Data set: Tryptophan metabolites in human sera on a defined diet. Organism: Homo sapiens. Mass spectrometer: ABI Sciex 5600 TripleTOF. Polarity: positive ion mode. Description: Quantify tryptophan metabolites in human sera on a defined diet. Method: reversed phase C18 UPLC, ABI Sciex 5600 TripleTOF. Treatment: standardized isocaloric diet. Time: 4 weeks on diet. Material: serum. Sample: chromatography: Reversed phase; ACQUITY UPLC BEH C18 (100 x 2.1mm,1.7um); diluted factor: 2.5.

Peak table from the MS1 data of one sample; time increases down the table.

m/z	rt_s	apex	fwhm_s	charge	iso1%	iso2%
183.120	626	1.6e2	21	-	-	-
158.097	626	1.6e2	25	-	-	-
136.125	626	1.5e2	11	-	-	-
137.146	626	1.5e2	18	-	-	-
125.974	626	1.3e2	41	-	-	-
185.171	626	1.2e2	11	-	-	-
140.106	626	1.2e2	46	-	-	-
129.080	626	1.2e2	39	-	-	-
249.173	626	1.1e2	14	-	-	-
110.018	626	1.1e2	23	-	-	-
97.072	626	1.0e2	14	-	-	-
167.086	626	8.8e1	28	-	-	-
105.078	626	8.7e1	14	-	-	-
113.045	626	7.6e1	14	-	-	-
359.278	628	7.1e2	9	-	-	-
265.172	628	6.8e2	9	-	-	-
151.089	628	6.5e2	7	-	-	-
352.355	628	2.2e2	18	-	-	-
235.158	628	1.9e2	25	-	-	-
351.215	628	1.3e2	30	-	-	-
289.175	628	7.7e1	25	-	-	-
368.283	630	5.8e2	18	1	30	-
309.203	630	4.9e2	11	-	-	-
252.185	630	2.0e2	11	-	-	-
236.966	630	1.5e2	30	-	-	-
335.275	633	4.3e2	14	-	-	-
313.182	633	2.6e2	53	-	-	-
328.285	633	2.3e2	39	-	-	-
371.356	633	2.2e2	46	-	-	-
332.315	633	1.9e2	16	-	-	-
324.254	633	1.6e2	18	-	-	-
225.133	633	1.4e2	21	-	-	-
163.091	633	1.3e2	41	-	-	-
384.278	633	1.2e2	28	-	-	-
267.154	633	1.1e2	28	-	-	-
144.079	633	7.8e1	53	-	-	-
311.217	633	7.1e1	18	-	-	-
282.310	633	5.9e1	23	-	-	-
277.251	635	5.2e2	14	-	-	-
292.259	635	5.0e2	18	-	-	-
